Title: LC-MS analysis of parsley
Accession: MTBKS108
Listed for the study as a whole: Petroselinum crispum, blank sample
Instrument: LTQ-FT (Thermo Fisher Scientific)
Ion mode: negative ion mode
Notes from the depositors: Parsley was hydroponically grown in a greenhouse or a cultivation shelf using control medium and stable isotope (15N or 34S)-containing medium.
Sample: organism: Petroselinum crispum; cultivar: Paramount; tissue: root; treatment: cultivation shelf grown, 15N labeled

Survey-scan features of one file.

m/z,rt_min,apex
565.2136,68.62,1.2e4
705.2731,68.66,2.6e4
403.2021,68.70,2.3e4
181.0719,68.96,1.3e4
689.2230,68.96,1.2e4
579.2341,69.01,6.0e4
181.0716,69.05,1.8e4
895.4690,69.22,3.1e4
622.2583,69.27,1.8e4
625.2075,69.31,1.4e4
181.0712,69.39,1.8e4
483.2496,69.48,1.2e4
655.2815,69.78,1.3e4
1271.5956,69.86,1.5e4
638.2917,69.86,1.4e4
633.2766,69.90,2.6e4
727.2614,69.90,1.3e4
923.3141,70.03,4.9e4
1187.5368,70.07,3.9e4
1156.3909,70.10,1.6e4
651.1604,70.15,1.4e4
552.7790,70.19,1.9e4
964.8360,70.23,4.1e4
517.7206,70.23,4.0e4
843.1055,70.23,4.0e4
519.2147,70.23,3.9e4
962.2559,70.23,3.8e4
562.0761,70.23,3.3e4
614.7441,70.23,3.3e4
562.9555,70.23,3.1e4
612.6508,70.23,2.9e4
549.2413,70.23,2.9e4
959.6897,70.23,2.8e4
1124.1281,70.23,2.8e4
516.9769,70.23,2.8e4
967.4301,70.23,2.8e4
275.0801,70.23,2.6e4
561.1996,70.23,2.4e4
677.0266,70.23,2.4e4
110.2487,70.23,2.4e4
690.9681,70.23,2.4e4
614.1960,70.23,2.3e4
675.7551,70.23,2.1e4
563.8377,70.23,2.1e4
560.3257,70.23,2.0e4
481.1369,70.23,2.0e4
673.2265,70.23,1.9e4
610.5718,70.23,1.7e4
518.8403,70.23,1.7e4
847.0745,70.23,1.7e4
839.1725,70.23,1.7e4
846.0792,70.23,1.7e4
966.1311,70.23,1.5e4
483.7240,70.23,1.5e4
1141.4312,70.23,1.4e4
483.0746,70.23,1.4e4
220.7027,70.23,1.4e4
1381.9018,70.23,1.4e4
789.6747,70.23,1.3e4
560.7620,70.23,1.3e4
613.6956,70.23,1.3e4
479.8535,70.23,1.3e4
615.7961,70.23,1.3e4
480.4944,70.23,1.3e4
450.5073,70.23,1.3e4
518.0933,70.23,1.2e4
561.6376,70.23,1.2e4
553.4962,70.23,1.1e4
1103.4109,70.27,5.4e4
1379.1096,70.27,3.5e4
750.2109,70.27,2.8e4
1120.6276,70.27,2.6e4
747.0956,70.27,2.5e4
291.0569,70.27,2.4e4
1127.6512,70.27,2.4e4
748.6501,70.27,2.3e4
181.0713,70.27,2.2e4
1114.4471,70.27,2.0e4
1122.3754,70.27,2.0e4
518.4666,70.27,1.8e4
1125.8871,70.27,1.7e4
520.7174,70.27,1.4e4
671.9693,70.27,1.4e4
1343.9039,70.27,1.3e4
1354.0189,70.27,1.3e4
482.1038,70.27,1.2e4
308.0707,70.31,1.8e4
257.0693,70.31,1.1e4
565.2144,70.35,3.1e4
181.0717,70.35,2.1e4
1117.4593,70.35,2.0e4
1157.3977,70.39,4.0e4
1125.4627,70.39,1.7e4
1201.5532,70.51,1.6e4
648.3104,70.59,1.5e4
405.2178,70.76,2.2e4
641.2025,70.89,3.1e4
649.1405,71.06,1.6e4
181.0716,71.19,2.1e4
923.3129,71.23,6.0e4
501.1554,71.23,1.7e4
547.1609,71.23,1.7e4
909.3345,71.40,5.7e4
597.2400,71.40,4.4e4
223.0874,71.48,3.6e4
571.3022,71.48,1.9e4
778.4559,71.48,1.7e4
388.2260,71.48,1.3e4
883.4464,71.52,1.4e4
223.0873,71.57,3.3e4
493.2161,71.61,6.7e4
675.3598,71.61,5.2e4
805.3992,71.61,1.6e4
1169.5854,71.61,1.3e4
579.2342,71.82,2.0e4
595.2606,71.91,1.2e4
389.2097,72.25,2.2e4
721.3643,72.29,2.5e4
181.0713,72.34,1.8e4
407.2333,72.64,4.5e4
531.2808,72.76,6.9e4
953.3232,72.84,1.3e4
721.3644,73.01,3.7e4
181.0716,73.01,1.7e4
287.0479,73.01,1.6e4
609.2761,73.05,2.3e4
641.2026,73.09,2.7e4
750.2113,73.09,2.1e4
687.2074,73.09,1.7e4
747.0947,73.09,1.7e4
748.6497,73.09,1.5e4
560.3248,73.09,1.4e4
610.5705,73.09,1.3e4
967.4324,73.12,1.8e4
1120.6260,73.12,1.7e4
1124.1286,73.12,1.5e4
677.0280,73.12,1.5e4
1127.6525,73.12,1.3e4
675.7558,73.12,1.2e4
252.0717,73.12,1.2e4
1122.3749,73.12,1.2e4
854.1454,73.16,3.6e4
843.1053,73.16,2.5e4
964.8371,73.16,2.4e4
519.2150,73.16,2.4e4
962.2556,73.16,2.4e4
297.0766,73.16,2.3e4
612.6506,73.16,2.2e4
614.7448,73.16,2.1e4
516.9760,73.16,1.9e4
562.0762,73.16,1.9e4
959.6881,73.16,1.6e4
614.1705,73.16,1.5e4
690.9413,73.16,1.4e4
563.8385,73.16,1.3e4
481.1365,73.16,1.3e4
518.4665,73.16,1.2e4
517.7201,73.19,2.1e4
562.9560,73.19,2.0e4
561.1990,73.19,1.5e4
673.2261,73.19,1.3e4
655.2802,73.31,1.9e4
359.2123,73.31,1.7e4
844.1166,73.31,1.7e4
402.2050,73.34,1.2e4
181.0718,73.57,2.0e4
399.1083,73.61,1.8e4
181.0712,73.70,1.9e4
647.2915,73.70,1.7e4
251.0714,73.74,5.3e4
475.2594,73.74,1.2e4
649.1404,73.87,2.2e4
407.2331,73.96,1.6e4
955.3179,74.12,1.6e4
363.1763,74.39,3.8e4
697.2280,74.52,4.9e4
685.3644,74.56,1.8e4
621.2397,74.56,1.6e4
649.1406,74.73,2.3e4
359.2123,74.81,5.6e4
905.3029,74.81,3.1e4
529.2066,74.98,2.9e4
175.0242,74.98,1.2e4
330.9797,75.02,5.2e4
181.0712,75.02,2.0e4
394.9757,75.06,3.8e4
595.2524,75.06,3.6e4
867.3809,75.06,2.7e4
175.0244,75.06,1.2e4
699.3228,75.18,3.9e4
763.4265,75.22,5.9e4
809.4327,75.22,1.4e4
891.3231,75.37,1.5e4
1455.4895,75.46,1.3e4
955.3188,75.50,1.4e4
359.2124,75.50,1.2e4
437.2441,75.54,1.8e4
597.2400,75.54,1.2e4
713.3527,75.79,5.5e4
740.3712,75.79,4.4e4
181.0718,75.79,2.0e4
625.2086,75.79,1.4e4
811.3977,75.79,1.2e4
397.1353,75.83,2.2e4
1355.7639,75.83,1.8e4
144.6790,75.83,1.5e4
777.3002,75.83,1.4e4
1120.6296,75.83,1.3e4
1124.1283,75.83,1.2e4
251.0715,75.83,1.2e4
181.0715,75.87,1.9e4
843.1054,75.87,1.8e4
964.8356,75.87,1.6e4
962.2570,75.87,1.5e4
791.3694,75.87,1.4e4
967.4282,75.87,1.2e4
891.3251,75.91,1.8e4
853.4090,75.95,2.9e4
175.0244,76.03,4.9e4
997.4223,76.10,1.4e4
373.1658,76.10,1.4e4
567.2088,76.10,1.2e4
175.0246,76.14,5.4e4
920.2925,76.14,2.7e4
868.3554,76.14,1.6e4
930.3772,76.14,1.5e4
1371.5086,76.22,2.8e4
1147.4581,76.25,4.2e4
759.2657,76.32,4.8e4
701.3390,76.40,1.4e4
955.3187,76.53,2.1e4
763.4265,76.57,1.4e4
813.2548,76.66,1.5e4
563.3116,76.84,2.0e4
407.2333,76.92,5.8e4
667.2452,77.23,1.5e4
677.3749,77.36,2.2e4
937.3076,77.49,2.8e4
953.3024,77.58,1.2e4
419.2335,78.01,3.9e4
181.0718,78.06,1.7e4
661.1843,78.10,2.1e4
688.2031,78.10,1.8e4
755.2473,78.10,1.7e4
1251.4268,78.14,5.6e4
487.1399,78.14,3.1e4
985.4290,78.18,2.9e4
496.1824,78.22,4.7e4
497.1801,78.22,1.2e4
469.1634,78.26,4.1e4
433.1869,78.26,2.6e4
479.1923,78.26,2.2e4
359.2124,78.26,1.9e4
563.3120,78.30,2.0e4
1103.4916,78.34,2.7e4
422.2080,78.34,2.2e4
395.1890,78.34,1.3e4
837.4952,78.42,6.5e4
911.4704,78.42,3.1e4
659.3541,78.49,2.2e4
279.2330,78.49,1.9e4
953.3024,78.49,1.6e4
476.2782,78.53,2.7e4
1249.4110,78.65,3.3e4
881.4845,78.69,7.0e4
807.4114,78.81,6.8e4
311.2227,78.81,3.2e4
402.2052,78.81,2.1e4
585.2812,78.81,1.2e4
1057.5869,78.89,4.3e4
419.1972,78.89,1.1e4
689.3517,78.98,1.4e4
653.3751,79.02,6.3e4
783.4145,79.02,1.3e4
775.2388,79.37,1.4e4
1058.4421,79.51,4.8e4
580.2295,79.77,1.9e4
725.2231,79.81,4.4e4
1249.4097,79.90,4.1e4
659.3537,79.90,1.2e4
955.5576,79.94,4.2e4
181.0712,79.94,1.9e4
476.2781,79.94,1.2e4
825.3909,79.98,1.8e4
953.3031,79.98,1.7e4
631.3850,80.42,1.5e4
677.3903,80.42,1.2e4
549.2837,80.51,1.6e4
513.3069,80.51,1.3e4
643.3462,80.51,1.2e4
825.3909,80.60,1.8e4
1001.4191,80.64,3.2e4
181.0719,80.69,1.4e4
181.0716,80.77,1.6e4
1249.4100,80.82,5.1e4
653.3750,80.86,1.2e4
679.3907,81.35,2.3e4
689.2783,81.53,1.7e4
855.4018,81.57,3.0e4
559.3121,81.70,2.3e4
181.0716,81.70,1.6e4
825.3909,82.15,1.2e4
181.0712,82.49,1.7e4
359.1993,82.53,1.4e4
649.3436,82.61,1.4e4
419.2336,82.78,3.6e4
380.9766,82.87,6.4e4
649.3616,82.87,2.7e4
883.5106,82.87,2.5e4
623.1921,82.87,1.5e4
582.3177,82.87,1.2e4
505.3067,82.91,5.4e4
747.4072,82.91,1.4e4
564.3306,82.95,3.7e4
444.9727,82.99,4.9e4
555.2991,82.99,1.5e4
824.3945,83.03,1.7e4
885.5268,83.07,2.2e4
593.2732,83.11,1.8e4
501.1554,83.49,3.3e4
181.0716,83.67,1.6e4
518.3251,83.67,1.2e4
527.3121,83.97,2.3e4
181.0715,84.15,1.5e4
975.5487,84.19,1.3e4
907.5580,84.27,3.2e4
623.1919,84.31,4.1e4
973.6055,84.48,1.4e4
181.0716,84.53,1.5e4
391.2386,84.61,2.9e4
649.3616,84.74,1.2e4
1085.6586,84.79,4.1e4
505.3067,84.83,2.9e4
564.3306,84.83,1.8e4
1249.4114,84.95,1.7e4
479.2911,85.08,1.8e4
406.2132,85.21,2.0e4
388.2260,85.21,1.6e4
379.1942,85.25,2.7e4
529.3020,85.25,1.5e4
1249.4124,85.51,1.5e4
578.3183,85.55,2.6e4
181.0719,85.55,1.3e4
551.2993,85.60,6.0e4
645.3621,85.60,3.3e4
1077.6601,85.60,1.9e4
515.3227,85.64,5.8e4
181.0712,86.26,1.5e4
421.2625,86.69,1.5e4
449.1639,86.69,1.3e4
625.3437,86.69,1.2e4
763.4213,86.69,1.2e4
1042.4462,86.73,3.2e4
685.4808,86.73,2.2e4
453.2708,86.73,2.1e4
391.2883,86.73,1.2e4
804.5058,86.77,1.8e4
1065.4264,86.77,1.4e4
520.2154,86.77,1.2e4
181.0718,86.81,1.4e4
935.2921,86.85,1.3e4
373.2149,87.01,1.6e4
579.2577,87.05,3.7e4
485.1947,87.13,6.1e4
495.2234,87.17,1.4e4
512.2136,87.21,1.6e4
609.2128,87.21,1.5e4
175.0243,87.38,1.2e4
747.3886,87.56,1.4e4
593.2242,87.68,6.7e4
547.2318,87.72,4.2e4
399.1814,87.72,4.2e4
175.0244,87.72,4.1e4
481.1852,87.72,3.6e4
175.0250,87.72,3.5e4
339.1602,87.72,2.8e4
888.3022,87.76,2.2e4
985.4247,88.23,1.2e4
181.0718,88.27,1.1e4
343.2043,89.11,1.7e4
869.3597,89.25,1.7e4
823.3536,89.25,1.3e4
417.1918,89.65,2.2e4
480.1875,89.65,1.9e4
835.3906,89.65,1.7e4
463.1973,89.65,1.1e4
453.1683,89.69,6.0e4
537.3277,89.82,5.7e4
371.1992,89.82,5.1e4
505.3066,89.91,1.5e4
809.3963,90.26,2.2e4
839.4065,90.97,1.3e4
649.1406,91.01,1.4e4
517.2442,91.41,1.2e4
430.9732,91.62,6.8e4
181.0714,91.76,1.2e4
563.3434,91.98,4.3e4
871.3758,93.58,2.8e4
825.3700,93.58,2.5e4
1037.6585,93.58,1.3e4
